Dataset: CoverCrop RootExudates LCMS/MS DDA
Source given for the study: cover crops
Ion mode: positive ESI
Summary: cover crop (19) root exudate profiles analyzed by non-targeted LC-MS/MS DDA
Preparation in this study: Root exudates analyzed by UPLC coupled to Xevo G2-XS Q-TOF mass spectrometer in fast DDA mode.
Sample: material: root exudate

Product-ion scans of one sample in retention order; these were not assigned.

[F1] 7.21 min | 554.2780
picco 89.0658: 52, picco 99.0839: 49
picco 133.0911: 48, picco 135.0806: 49
picco 139.0634: 35, picco 160.0760: 38
picco 160.0844: 67, picco 235.1202: 33
picco 252.1475: 36, picco 255.1702: 39
picco 265.1158: 40, picco 289.1489: 53
picco 292.2334: 41, picco 299.1263: 91
picco 398.1897: 43, picco 414.1299: 32
picco 423.2234: 86, picco 480.2471: 100

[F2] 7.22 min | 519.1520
picco 197.0438: 3, picco 199.0213: 100
picco 200.0273: 4, picco 212.0302: 6
picco 328.0796: 13, picco 329.0864: 2
picco 457.1386: 23, picco 458.1436: 7
picco 488.1572: 2

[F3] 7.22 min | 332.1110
picco 172.0763: 73, picco 244.0945: 4
picco 259.1227: 16, picco 260.1286: 7
picco 272.1024: 5, picco 273.0959: 7
picco 273.1093: 9, picco 274.1122: 30
picco 275.1296: 3, picco 287.1173: 100
picco 288.1250: 36, picco 289.1352: 6
picco 300.0901: 17, picco 301.0954: 4
picco 315.1094: 12, picco 315.1256: 6
picco 316.1215: 3, picco 317.1144: 7

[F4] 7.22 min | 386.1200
picco 173.1396: 4, picco 183.1091: 5
picco 225.0564: 6, picco 225.0704: 5
picco 239.0810: 100, picco 251.0695: 3
picco 283.1295: 3, picco 284.1795: 3
picco 311.1231: 3, picco 339.1702: 4
picco 341.1105: 7, picco 342.1190: 3
picco 345.1980: 4, picco 354.1281: 4
picco 355.1316: 23, picco 356.1247: 10
picco 369.1274: 3, picco 369.1641: 3

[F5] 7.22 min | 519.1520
picco 199.0215: 100, picco 200.0275: 5
picco 212.0291: 6, picco 328.0804: 17
picco 329.0804: 3, picco 342.1005: 3
picco 457.1357: 25, picco 458.1446: 5
picco 488.1629: 2

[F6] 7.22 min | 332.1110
picco 117.0554: 3, picco 172.0766: 66
picco 243.0957: 3, picco 244.1017: 7
picco 250.1831: 4, picco 257.1096: 9
picco 258.1228: 3, picco 259.1250: 12
picco 272.0953: 6, picco 273.1025: 23
picco 274.1112: 24, picco 275.1186: 10
picco 287.1182: 100, picco 288.1241: 19
picco 289.1337: 7, picco 300.0876: 16
picco 315.1142: 14, picco 317.1142: 5

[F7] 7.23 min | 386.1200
picco 69.0734: 7, picco 131.0685: 7
picco 161.0925: 11, picco 230.0899: 15
picco 239.0725: 43, picco 239.0829: 100
picco 239.1319: 6, picco 240.0795: 9
picco 242.0890: 8, picco 246.1771: 8
picco 259.1259: 7, picco 282.1078: 6
picco 294.1563: 8, picco 305.0975: 13
picco 313.1121: 7, picco 355.1282: 39
picco 355.1410: 46, picco 386.1213: 8

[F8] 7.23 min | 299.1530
picco 72.0458: 71, picco 103.0538: 50
picco 107.0903: 100, picco 119.0824: 57
picco 121.1014: 95, picco 157.0966: 99
picco 189.0703: 50, picco 193.0484: 42
picco 194.9695: 45, picco 213.1487: 47
picco 217.1658: 42, picco 218.1959: 48
picco 239.1656: 56, picco 255.0800: 45
picco 256.1119: 72, picco 257.2115: 68
picco 270.2280: 62, picco 281.2111: 66

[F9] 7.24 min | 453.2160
picco 144.0543: 4, picco 160.0818: 4
picco 169.0943: 3, picco 173.0795: 34
picco 195.0623: 47, picco 195.0717: 14
picco 281.1010: 100, picco 281.1147: 19
picco 282.0975: 6, picco 282.1104: 4
picco 295.1170: 22, picco 318.0851: 3
picco 324.1427: 5, picco 324.1656: 11
picco 325.1574: 5, picco 325.1725: 4
picco 367.1357: 37, picco 368.1362: 3

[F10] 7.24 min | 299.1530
picco 79.0559: 58, picco 95.0851: 57
picco 119.0867: 75, picco 121.1042: 74
picco 145.1004: 54, picco 156.1019: 57
picco 159.1246: 61, picco 185.1508: 68
picco 189.1659: 57, picco 195.0984: 67
picco 199.1646: 83, picco 228.1834: 81
picco 240.1778: 52, picco 241.1885: 74
picco 255.1973: 70, picco 256.2072: 99
picco 257.1883: 100, picco 272.0882: 62

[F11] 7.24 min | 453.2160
picco 173.0790: 26, picco 195.0636: 25
picco 195.0712: 8, picco 196.0675: 4
picco 281.0985: 100, picco 282.0984: 4
picco 282.1130: 11, picco 295.1160: 26
picco 295.1302: 8, picco 309.1401: 3
picco 324.1490: 4, picco 324.1608: 12
picco 325.1710: 5, picco 326.1674: 3
picco 367.1325: 30, picco 367.1468: 12
picco 368.1417: 10, picco 377.2260: 3

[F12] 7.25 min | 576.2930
picco 89.0589: 43, picco 133.0861: 100
picco 144.0785: 56, picco 188.0737: 57
picco 304.1282: 54, picco 311.0699: 49
picco 331.1036: 43, picco 354.1833: 57
picco 376.3230: 51, picco 386.1008: 61
picco 410.2454: 48, picco 446.6624: 44
picco 479.2022: 45, picco 507.8104: 81
picco 513.1082: 52, picco 554.7535: 58
picco 559.2474: 46, picco 567.3351: 44

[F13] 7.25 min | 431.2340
picco 89.0625: 13, picco 95.0867: 14
picco 131.0515: 19, picco 135.1221: 12
picco 136.0621: 100, picco 136.0707: 16
picco 143.1192: 11, picco 166.1002: 36
picco 201.0741: 26, picco 221.1095: 17
picco 235.1778: 11, picco 261.1589: 16
picco 303.1049: 17, picco 305.1346: 13
picco 311.1141: 12, picco 357.1619: 12
picco 370.1951: 14, picco 414.2826: 29

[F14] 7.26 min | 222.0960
picco 79.0560: 7, picco 81.0737: 5
picco 93.0770: 6, picco 121.0244: 11
picco 153.1171: 5, picco 165.0702: 8
picco 166.0819: 5, picco 178.0855: 7
picco 179.0846: 5, picco 191.0764: 6
picco 192.0752: 7, picco 205.0859: 6
picco 206.0965: 17, picco 207.1036: 100
picco 207.1143: 41, picco 208.1056: 7
picco 208.1140: 9, picco 220.1277: 9

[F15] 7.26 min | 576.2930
picco 87.0539: 65, picco 133.1108: 46
picco 134.0917: 39, picco 145.0490: 44
picco 160.0765: 38, picco 160.0892: 53
picco 168.1050: 44, picco 224.1171: 100
picco 300.1283: 80, picco 316.0901: 40
picco 331.1656: 44, picco 358.0679: 40
picco 369.8031: 73, picco 374.2055: 52
picco 411.7183: 38, picco 434.2076: 60
picco 495.2916: 44, picco 559.2899: 40

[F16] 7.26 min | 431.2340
picco 130.0651: 8, picco 136.0615: 100
picco 143.0771: 11, picco 143.1225: 8
picco 161.1314: 13, picco 237.1177: 16
picco 311.2125: 6, picco 332.2757: 10
picco 334.2618: 10, picco 348.1545: 8
picco 349.1665: 11, picco 357.7195: 8
picco 371.2417: 6, picco 414.1157: 6
picco 414.2157: 10, picco 414.2665: 7
picco 414.2870: 12, picco 415.1758: 7

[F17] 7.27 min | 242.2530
picco 57.0694: 69, picco 57.0729: 24
picco 71.0842: 100, picco 123.1249: 23
picco 130.1552: 22, picco 130.1633: 29
picco 134.0609: 12, picco 161.0717: 46
picco 161.0814: 23, picco 173.1451: 20
picco 185.1121: 22, picco 185.1224: 53
picco 186.1257: 16, picco 200.0676: 14
picco 208.1160: 12, picco 210.0659: 14
picco 226.0881: 40, picco 227.0799: 11

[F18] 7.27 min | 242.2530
picco 57.0690: 37, picco 57.0732: 46
picco 71.0858: 100, picco 93.0685: 9
picco 130.1534: 12, picco 130.1628: 37
picco 131.1604: 9, picco 134.0600: 29
picco 161.0732: 42, picco 185.1236: 27
picco 189.0743: 9, picco 209.1218: 10
picco 210.0968: 11, picco 211.0557: 16
picco 211.0714: 9, picco 216.0815: 22
picco 216.0932: 10, picco 226.0881: 9

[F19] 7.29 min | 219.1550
picco 61.0223: 11, picco 78.0255: 17
picco 92.0348: 8, picco 92.0424: 40
picco 94.0642: 6, picco 104.0749: 7
picco 107.0634: 15, picco 147.0943: 19
picco 147.1000: 17, picco 155.9066: 6
picco 161.1093: 22, picco 163.1259: 100
picco 164.1221: 8, picco 164.1335: 9
picco 175.1197: 7, picco 191.1599: 45
picco 192.0744: 9, picco 204.0844: 10

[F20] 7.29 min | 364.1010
picco 77.0469: 6, picco 135.0400: 6
picco 171.0580: 6, picco 219.0925: 14
picco 231.0907: 8, picco 246.0996: 16
picco 246.1113: 13, picco 247.0882: 27
picco 258.1022: 9, picco 263.1948: 6
picco 272.0805: 45, picco 273.0918: 10
picco 274.0941: 100, picco 274.1051: 72
picco 275.0800: 7, picco 275.1008: 13
picco 302.0929: 34, picco 303.0907: 8

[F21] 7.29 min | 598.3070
picco 160.0702: 37, picco 160.0798: 100
picco 179.1101: 60, picco 210.1318: 49
picco 223.1413: 44, picco 265.1091: 66
picco 286.1101: 46, picco 313.0475: 41
picco 319.1035: 40, picco 319.1651: 37
picco 365.1608: 36, picco 419.2139: 56
picco 429.2833: 43, picco 432.9489: 78
picco 438.3033: 66, picco 513.1404: 41
picco 563.2286: 38, picco 569.2959: 38

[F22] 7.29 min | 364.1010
picco 159.9618: 10, picco 165.0883: 6
picco 171.0607: 12, picco 183.0654: 11
picco 215.1633: 7, picco 231.0882: 8
picco 244.0960: 6, picco 246.1118: 19
picco 247.0844: 15, picco 260.0876: 6
picco 272.0794: 20, picco 273.0834: 9
picco 273.0955: 12, picco 274.1002: 100
picco 275.0999: 18, picco 302.0993: 36
picco 303.0995: 9, picco 323.1549: 6

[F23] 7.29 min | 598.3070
picco 133.0850: 29, picco 154.0717: 28
picco 160.0842: 72, picco 161.0790: 59
picco 169.1026: 30, picco 179.1016: 27
picco 179.1118: 44, picco 201.1236: 37
picco 287.1529: 37, picco 328.2276: 39
picco 389.8077: 47, picco 412.2244: 100
picco 417.2214: 27, picco 420.1287: 64
picco 437.2464: 27, picco 466.2607: 33
picco 556.8492: 27, picco 563.3275: 44

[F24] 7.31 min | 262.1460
picco 123.0858: 13, picco 144.0858: 21
picco 147.0815: 12, picco 151.0663: 11
picco 159.1261: 11, picco 190.0644: 11
picco 191.0782: 20, picco 203.1244: 22
picco 206.0825: 13, picco 219.0911: 12
picco 233.1025: 16, picco 234.1435: 20
picco 246.1179: 11, picco 246.1297: 18
picco 247.1162: 38, picco 247.1552: 16
picco 248.1024: 11, picco 262.1494: 100

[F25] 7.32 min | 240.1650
picco 86.1006: 2, picco 105.0681: 2
picco 107.0900: 4, picco 111.0449: 100
picco 128.1432: 4, picco 130.1541: 16
picco 130.1642: 32, picco 131.1672: 5
picco 172.0808: 2, picco 185.1069: 2
picco 210.1250: 2, picco 212.0429: 2

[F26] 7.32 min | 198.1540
picco 55.0545: 11, picco 71.0871: 15
picco 72.9887: 8, picco 74.0582: 5
picco 74.0657: 7, picco 83.0857: 16
picco 88.0740: 16, picco 88.0805: 14
picco 91.0585: 6, picco 115.0558: 5
picco 116.1054: 100, picco 116.1138: 52
picco 123.0823: 5, picco 141.0743: 12
picco 169.0894: 9, picco 180.0879: 8
picco 182.1230: 9, picco 183.1042: 6

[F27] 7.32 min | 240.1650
picco 74.1006: 2, picco 95.0858: 5
picco 107.0881: 4, picco 111.0452: 100
picco 112.0472: 2, picco 128.1426: 4
picco 130.1593: 59, picco 131.0862: 2
picco 131.1627: 4, picco 131.1710: 3
picco 182.1008: 3, picco 198.0672: 3
picco 198.1922: 4, picco 225.1087: 3

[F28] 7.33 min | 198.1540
picco 79.0528: 13, picco 83.0880: 20
picco 91.0577: 8, picco 95.0949: 19
picco 115.0567: 13, picco 116.1067: 100
picco 116.9772: 23, picco 128.0564: 11
picco 128.0615: 16, picco 128.0714: 14
picco 142.0831: 15, picco 144.0940: 7
picco 155.0632: 12, picco 155.0787: 14
picco 156.0760: 8, picco 168.0500: 16
picco 182.0980: 8, picco 184.1026: 7

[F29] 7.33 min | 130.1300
picco 77.0411: 19, picco 78.0320: 21
picco 78.0383: 28, picco 81.9383: 20
picco 91.0542: 69, picco 95.9495: 19
picco 95.9576: 21, picco 97.9517: 58
picco 98.9630: 19, picco 102.0466: 20
picco 103.0520: 41, picco 103.0598: 56
picco 115.0561: 67, picco 115.9806: 30
picco 116.0630: 100, picco 122.9550: 31
picco 122.9660: 53, picco 128.0495: 70

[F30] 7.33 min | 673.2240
picco 367.0991: 12, picco 449.1492: 4
picco 450.1645: 3, picco 496.1631: 8
picco 611.1982: 100, picco 612.2034: 35
picco 613.1999: 2, picco 613.2224: 3
picco 642.2300: 3

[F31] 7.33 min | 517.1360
picco 197.0079: 3, picco 199.0207: 10
picco 257.1051: 11, picco 257.1160: 4
picco 258.1091: 4, picco 259.1183: 9
picco 259.1331: 6, picco 268.1004: 10
picco 280.0974: 19, picco 281.1057: 80
picco 282.1144: 22, picco 288.1341: 4
picco 289.1319: 13, picco 311.1165: 33
picco 312.1224: 4, picco 328.0776: 3
picco 455.1220: 100, picco 456.1262: 25

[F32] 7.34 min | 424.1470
picco 112.1098: 15, picco 160.0700: 14
picco 160.9125: 11, picco 167.1463: 13
picco 186.0658: 12, picco 210.0798: 9
picco 263.0686: 16, picco 298.2103: 10
picco 299.0911: 50, picco 325.1920: 16
picco 335.0930: 16, picco 343.0941: 14
picco 343.2390: 10, picco 378.2621: 10
picco 379.2267: 10, picco 380.1826: 100
picco 381.1799: 12, picco 383.1913: 10

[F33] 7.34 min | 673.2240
picco 367.1004: 12, picco 449.1437: 2
picco 496.1570: 10, picco 611.1996: 100
picco 612.2027: 35, picco 613.2183: 6

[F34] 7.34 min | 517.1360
picco 198.0122: 4, picco 199.0177: 5
picco 199.0274: 7, picco 257.1117: 13
picco 258.1187: 5, picco 259.1229: 14
picco 268.0984: 14, picco 280.0966: 24
picco 281.1056: 81, picco 282.1137: 25
picco 288.1232: 4, picco 289.1399: 11
picco 311.1158: 38, picco 312.1222: 11
picco 328.0818: 5, picco 455.1231: 100
picco 456.1237: 21, picco 456.1428: 10

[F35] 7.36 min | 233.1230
picco 91.0530: 6, picco 105.0721: 10
picco 117.0761: 4, picco 119.0878: 10
picco 121.0648: 4, picco 131.0844: 5
picco 145.1045: 6, picco 147.0794: 17
picco 149.0965: 37, picco 150.1001: 7
picco 163.1109: 11, picco 163.1192: 4
picco 174.0984: 4, picco 174.1057: 4
picco 190.1401: 3, picco 203.1069: 4
picco 217.1223: 100, picco 218.1255: 12

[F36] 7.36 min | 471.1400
picco 121.0297: 3, picco 149.0229: 81
picco 150.0278: 4, picco 171.0437: 2
picco 189.0545: 95, picco 190.0586: 7
picco 207.0654: 71, picco 208.0699: 5
picco 247.0956: 17, picco 248.0998: 3
picco 265.1073: 10, picco 297.0389: 100
picco 298.0417: 11, picco 339.0872: 8
picco 355.0808: 98, picco 356.0846: 14
picco 413.1224: 11

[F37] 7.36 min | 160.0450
picco 89.0390: 18, picco 90.0471: 35
picco 91.0537: 7, picco 101.0380: 8
picco 101.0478: 5, picco 102.0479: 25
picco 103.0538: 4, picco 105.0711: 6
picco 115.0512: 5, picco 116.0525: 4
picco 117.0569: 100, picco 118.0577: 4
picco 118.0655: 7, picco 128.0496: 26
picco 129.0580: 15, picco 129.0660: 10
picco 144.0456: 14, picco 145.0501: 10

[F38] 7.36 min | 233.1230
picco 91.0544: 9, picco 105.0695: 11
picco 105.0766: 5, picco 119.0846: 7
picco 121.1006: 5, picco 131.0890: 4
picco 133.1023: 6, picco 135.0814: 5
picco 145.1041: 4, picco 147.0825: 23
picco 149.0968: 48, picco 163.1125: 21
picco 174.1071: 5, picco 175.1110: 4
picco 190.1302: 4, picco 217.1223: 100
picco 218.1254: 9, picco 218.1353: 4

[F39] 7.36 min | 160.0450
picco 89.0390: 21, picco 90.0461: 24
picco 90.0523: 6, picco 101.0380: 4
picco 102.0450: 11, picco 102.0518: 10
picco 115.0560: 7, picco 116.0450: 5
picco 116.0517: 6, picco 117.0589: 100
picco 128.0484: 14, picco 129.0586: 34
picco 130.0594: 5, picco 130.0684: 5
picco 144.0453: 24, picco 145.0495: 16
picco 145.0568: 6, picco 145.0642: 4

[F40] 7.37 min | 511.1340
picco 149.0222: 2, picco 189.0546: 3
picco 207.0653: 16, picco 265.1066: 100
picco 266.1105: 9, picco 453.1150: 6

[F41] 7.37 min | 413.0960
picco 121.0289: 4, picco 149.0226: 45
picco 150.0265: 2, picco 189.0556: 36
picco 207.0667: 13, picco 208.0672: 6
picco 297.0397: 100, picco 298.0425: 10
picco 355.0832: 21, picco 356.0886: 3

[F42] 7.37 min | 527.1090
picco 160.0787: 100, picco 204.9834: 26
picco 220.0740: 47, picco 254.1548: 26
picco 276.1298: 20, picco 283.1851: 29
picco 315.2000: 25, picco 367.1046: 28
picco 372.6584: 27, picco 377.1095: 24
picco 445.1775: 32, picco 455.1250: 31
picco 481.2466: 23, picco 483.2401: 21
picco 487.2968: 30, picco 510.2001: 29
picco 510.2626: 34, picco 510.3102: 29

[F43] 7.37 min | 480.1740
picco 130.0706: 29, picco 152.0651: 21
picco 160.0777: 36, picco 203.0334: 21
picco 233.1553: 97, picco 234.1677: 20
picco 248.0530: 51, picco 277.1391: 27
picco 285.1053: 36, picco 288.1187: 35
picco 307.1466: 50, picco 313.1168: 20
picco 352.9891: 23, picco 367.1576: 24
picco 393.6819: 38, picco 407.2375: 21
picco 450.1897: 28, picco 462.1929: 100

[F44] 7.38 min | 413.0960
picco 149.0237: 69, picco 150.0318: 3
picco 189.0539: 37, picco 190.0572: 4
picco 207.0673: 14, picco 254.1650: 2
picco 297.0386: 100, picco 298.0465: 10
picco 355.0785: 22, picco 356.0843: 5

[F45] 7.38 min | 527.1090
picco 127.1217: 26, picco 144.0591: 23
picco 160.0691: 39, picco 160.0789: 100
picco 180.1177: 23, picco 188.0734: 27
picco 246.1010: 21, picco 248.0983: 21
picco 257.1047: 22, picco 353.2305: 25
picco 395.4224: 20, picco 396.2971: 21
picco 435.2341: 21, picco 446.2793: 37
picco 458.2543: 32, picco 465.2865: 39
picco 496.1812: 32, picco 497.1874: 43

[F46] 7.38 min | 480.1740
picco 155.0364: 38, picco 160.0755: 78
picco 228.0501: 44, picco 233.1500: 49
picco 260.0621: 63, picco 260.1378: 55
picco 262.1883: 41, picco 303.1042: 63
picco 305.1028: 42, picco 349.1608: 40
picco 351.1018: 42, picco 375.1545: 60
picco 419.2795: 38, picco 439.2424: 100
picco 440.1780: 49, picco 449.2408: 45
picco 462.1852: 56, picco 463.1979: 52

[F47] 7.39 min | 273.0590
picco 102.0315: 8, picco 103.0370: 3
picco 116.0461: 3, picco 116.0523: 6
picco 117.0600: 6, picco 129.0448: 78
picco 130.0435: 5, picco 130.0545: 17
picco 144.0447: 21, picco 144.0599: 3
picco 217.0757: 3, picco 218.0839: 21
picco 218.0944: 6, picco 219.0943: 7
picco 244.0883: 100, picco 245.0904: 27
picco 256.0886: 7, picco 258.1064: 5

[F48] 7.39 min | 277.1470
picco 91.0535: 27, picco 109.0684: 32
picco 109.1083: 32, picco 119.0826: 27
picco 123.0812: 32, picco 133.1003: 29
picco 145.0797: 25, picco 145.1024: 31
picco 149.1299: 40, picco 195.1009: 39
picco 201.0480: 100, picco 219.1353: 27
picco 234.1347: 28, picco 236.1363: 50
picco 245.1114: 32, picco 246.0802: 29
picco 247.1410: 27, picco 249.1539: 41

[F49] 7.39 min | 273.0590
picco 102.0347: 5, picco 103.0422: 9
picco 116.0524: 7, picco 117.0629: 7
picco 129.0442: 76, picco 130.0476: 4
picco 144.0446: 13, picco 188.1387: 4
picco 189.1522: 4, picco 217.0817: 7
picco 218.0816: 11, picco 231.1133: 4
picco 244.0879: 100, picco 245.0808: 9
picco 245.0945: 20, picco 245.1139: 6
picco 254.0736: 4, picco 256.1040: 5

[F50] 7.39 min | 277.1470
picco 67.0559: 46, picco 91.0570: 51
picco 93.0721: 58, picco 105.0687: 62
picco 107.0821: 38, picco 133.1118: 42
picco 147.1224: 89, picco 150.1142: 41
picco 162.0349: 51, picco 173.0540: 43
picco 179.1089: 43, picco 181.0255: 45
picco 199.1448: 46, picco 201.0462: 100
picco 217.2068: 70, picco 219.1011: 76
picco 235.0558: 45, picco 248.1411: 87

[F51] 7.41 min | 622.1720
picco 73.0323: 6, picco 191.1222: 7
picco 207.0651: 26, picco 257.1132: 6
picco 261.9203: 10, picco 265.1041: 100
picco 265.1184: 27, picco 266.1089: 11
picco 266.1203: 6, picco 313.1606: 6
picco 318.0985: 22, picco 350.8766: 6
picco 358.0720: 6, picco 396.8248: 24
picco 453.1009: 6, picco 529.0305: 8
picco 556.2543: 6, picco 601.3220: 7

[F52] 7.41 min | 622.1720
picco 137.0989: 5, picco 160.0770: 17
picco 189.0571: 6, picco 207.0648: 14
picco 243.1104: 8, picco 265.1090: 100
picco 266.1124: 6, picco 321.1575: 13
picco 338.1954: 9, picco 357.1829: 9
picco 358.0919: 6, picco 406.1916: 7
picco 433.0201: 5, picco 474.1437: 7
picco 474.2624: 6, picco 561.2373: 7
picco 592.3170: 5, picco 592.3738: 6

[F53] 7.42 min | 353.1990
picco 105.0722: 89, picco 130.0629: 78
picco 146.0648: 78, picco 147.0902: 78
picco 150.0937: 100, picco 164.1122: 85
picco 192.1102: 67, picco 208.9751: 67
picco 216.0762: 74, picco 224.1423: 83
picco 235.0896: 93, picco 251.1205: 69
picco 251.1319: 74, picco 254.8710: 94
picco 279.1579: 78, picco 294.1971: 91
picco 329.3472: 76, picco 334.2516: 70

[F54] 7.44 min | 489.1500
picco 149.0212: 72, picco 149.0286: 30
picco 189.0479: 9, picco 189.0586: 25
picco 207.0659: 100, picco 208.0675: 12
picco 247.0961: 11, picco 265.0979: 12
picco 265.1086: 17, picco 281.1068: 12
picco 282.1127: 8, picco 297.0278: 10
picco 297.0423: 36, picco 329.1617: 8
picco 355.0816: 47, picco 356.0840: 7
picco 413.1262: 26, picco 429.1461: 8

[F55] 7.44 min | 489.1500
picco 149.0230: 100, picco 149.0368: 13
picco 185.0952: 6, picco 189.0551: 16
picco 202.0766: 6, picco 207.0683: 95
picco 208.0638: 14, picco 265.1079: 14
picco 266.1186: 12, picco 297.0367: 45
picco 323.1494: 8, picco 329.1490: 8
picco 355.0844: 67, picco 356.0825: 8
picco 413.1203: 59, picco 427.1277: 11
picco 430.2224: 6, picco 446.2503: 6

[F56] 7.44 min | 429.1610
picco 133.0692: 100, picco 145.1150: 46
picco 205.0940: 41, picco 264.0679: 42
picco 265.1109: 42, picco 270.1851: 69
picco 288.0963: 35, picco 293.1408: 40
picco 328.0842: 35, picco 346.1041: 40
picco 347.1404: 41, picco 353.0770: 38
picco 368.1376: 60, picco 384.1161: 53
picco 398.1733: 44, picco 401.1368: 35
picco 411.1085: 65, picco 411.2513: 44

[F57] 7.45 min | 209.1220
picco 149.0648: 3, picco 166.0892: 3
picco 179.1069: 81, picco 180.1070: 5
picco 193.1174: 4, picco 193.1297: 11
picco 194.0930: 3, picco 194.1299: 100
picco 195.1262: 2, picco 195.1405: 6

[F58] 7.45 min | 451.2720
picco 154.1270: 9, picco 160.0855: 3
picco 166.1292: 7, picco 172.1295: 4
picco 183.0735: 3, picco 198.0958: 5
picco 240.1607: 4, picco 257.1323: 4
picco 260.0958: 5, picco 321.1222: 4
picco 348.1599: 3, picco 351.2108: 8
picco 369.2204: 100, picco 370.2237: 19
picco 380.1658: 4, picco 390.1270: 5
picco 411.1590: 4, picco 437.1649: 6

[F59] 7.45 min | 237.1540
picco 81.0697: 15, picco 91.0578: 11
picco 93.0690: 39, picco 95.0812: 11
picco 95.0854: 36, picco 105.0722: 19
picco 111.0826: 11, picco 119.0864: 13
picco 121.0978: 12, picco 121.1054: 31
picco 123.0798: 16, picco 135.1190: 11
picco 137.0967: 100, picco 151.1114: 11
picco 161.1279: 11, picco 177.1284: 15
picco 194.0981: 11, picco 195.0987: 18

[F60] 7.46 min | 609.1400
picco 133.0957: 7, picco 149.0219: 6
picco 160.0713: 5, picco 171.0038: 5
picco 207.0669: 33, picco 208.0734: 11
picco 229.0441: 65, picco 229.0549: 67
picco 265.1063: 100, picco 266.1104: 19
picco 382.1356: 5, picco 437.2183: 6
picco 456.1908: 6, picco 547.1641: 8
picco 551.6669: 7, picco 577.3325: 6
picco 591.3218: 6, picco 591.8787: 5
